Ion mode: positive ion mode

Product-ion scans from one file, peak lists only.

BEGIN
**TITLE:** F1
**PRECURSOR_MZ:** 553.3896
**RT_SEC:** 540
peak_mz	norm. int.
553.3895	9999
END

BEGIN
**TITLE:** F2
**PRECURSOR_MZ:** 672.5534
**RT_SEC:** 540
peak_mz	norm. int.
672.5500	9999
END

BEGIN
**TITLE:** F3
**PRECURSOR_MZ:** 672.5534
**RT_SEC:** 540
peak_mz	norm. int.
672.5577	9999
END

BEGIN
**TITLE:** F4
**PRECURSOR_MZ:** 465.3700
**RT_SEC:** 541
peak_mz	norm. int.
465.3700	9999
END

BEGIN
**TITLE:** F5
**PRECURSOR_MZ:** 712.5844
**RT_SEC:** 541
peak_mz	norm. int.
712.5841	9999
79.1767	480
495.4399	331
439.3785	176
END

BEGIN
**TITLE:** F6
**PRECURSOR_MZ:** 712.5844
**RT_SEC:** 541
peak_mz	norm. int.
712.5814	9999
495.4405	3818
439.3778	2356
467.4092	917
END

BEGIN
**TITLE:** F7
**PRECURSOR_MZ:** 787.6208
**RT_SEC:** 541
peak_mz	norm. int.
787.6205	9999
END

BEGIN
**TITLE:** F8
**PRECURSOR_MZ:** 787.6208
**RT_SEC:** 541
peak_mz	norm. int.
787.6214	9999
87.5143	461
END

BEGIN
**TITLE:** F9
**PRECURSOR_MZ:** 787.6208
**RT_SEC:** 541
peak_mz	norm. int.
787.6203	9999
END

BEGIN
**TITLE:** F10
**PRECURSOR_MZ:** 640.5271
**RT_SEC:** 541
peak_mz	norm. int.
640.5271	9999
END

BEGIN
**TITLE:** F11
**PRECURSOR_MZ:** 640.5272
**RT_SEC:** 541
peak_mz	norm. int.
640.5270	9999
71.1702	494
END

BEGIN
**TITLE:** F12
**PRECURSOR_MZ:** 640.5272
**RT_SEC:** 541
peak_mz	norm. int.
640.5272	9999
71.1702	494
END

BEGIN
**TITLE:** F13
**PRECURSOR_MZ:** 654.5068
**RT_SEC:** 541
peak_mz	norm. int.
654.5067	9999
END

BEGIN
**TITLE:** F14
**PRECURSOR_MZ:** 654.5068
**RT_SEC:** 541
peak_mz	norm. int.
654.5055	9999
END

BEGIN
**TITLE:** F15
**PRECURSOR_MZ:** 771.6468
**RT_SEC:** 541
peak_mz	norm. int.
771.6468	9999
END

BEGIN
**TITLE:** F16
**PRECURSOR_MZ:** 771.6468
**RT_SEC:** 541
peak_mz	norm. int.
771.6476	9999
85.7394	495
END

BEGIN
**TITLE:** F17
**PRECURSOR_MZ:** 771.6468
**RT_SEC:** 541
peak_mz	norm. int.
771.6461	9999
85.7394	481
END

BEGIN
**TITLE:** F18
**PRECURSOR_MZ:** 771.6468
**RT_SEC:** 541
peak_mz	norm. int.
771.6460	9999
85.7394	477
END

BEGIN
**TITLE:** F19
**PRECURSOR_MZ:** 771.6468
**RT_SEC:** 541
peak_mz	norm. int.
771.6473	9999
85.7394	500
END

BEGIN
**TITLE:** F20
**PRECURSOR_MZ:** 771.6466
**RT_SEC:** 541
peak_mz	norm. int.
771.6475	9999
END

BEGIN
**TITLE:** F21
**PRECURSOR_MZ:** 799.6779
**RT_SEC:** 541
peak_mz	norm. int.
799.6781	9999
END

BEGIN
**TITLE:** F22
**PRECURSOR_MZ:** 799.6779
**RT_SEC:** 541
peak_mz	norm. int.
799.6785	9999
END

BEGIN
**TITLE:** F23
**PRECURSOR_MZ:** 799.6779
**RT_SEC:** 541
peak_mz	norm. int.
799.6784	9999
END

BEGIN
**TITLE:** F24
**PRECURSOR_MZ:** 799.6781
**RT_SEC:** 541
peak_mz	norm. int.
799.6781	9999
END

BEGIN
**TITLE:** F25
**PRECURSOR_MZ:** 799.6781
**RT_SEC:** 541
peak_mz	norm. int.
799.6784	9999
88.8540	501
END

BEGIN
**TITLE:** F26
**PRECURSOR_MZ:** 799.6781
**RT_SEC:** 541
peak_mz	norm. int.
799.6783	9999
88.8540	500
END

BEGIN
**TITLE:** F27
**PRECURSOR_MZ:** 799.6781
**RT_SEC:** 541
peak_mz	norm. int.
799.6785	9999
88.8540	501
END

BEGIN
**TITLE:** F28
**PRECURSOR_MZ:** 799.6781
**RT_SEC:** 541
peak_mz	norm. int.
799.6788	9999
88.8540	502
END

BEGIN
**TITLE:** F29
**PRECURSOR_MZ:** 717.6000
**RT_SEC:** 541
peak_mz	norm. int.
717.6005	9999
79.7340	496
517.4207	223
END

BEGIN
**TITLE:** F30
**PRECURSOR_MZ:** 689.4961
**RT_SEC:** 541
peak_mz	norm. int.
689.4955	9999
76.6113	476
109.1012	216
517.3857	211
END
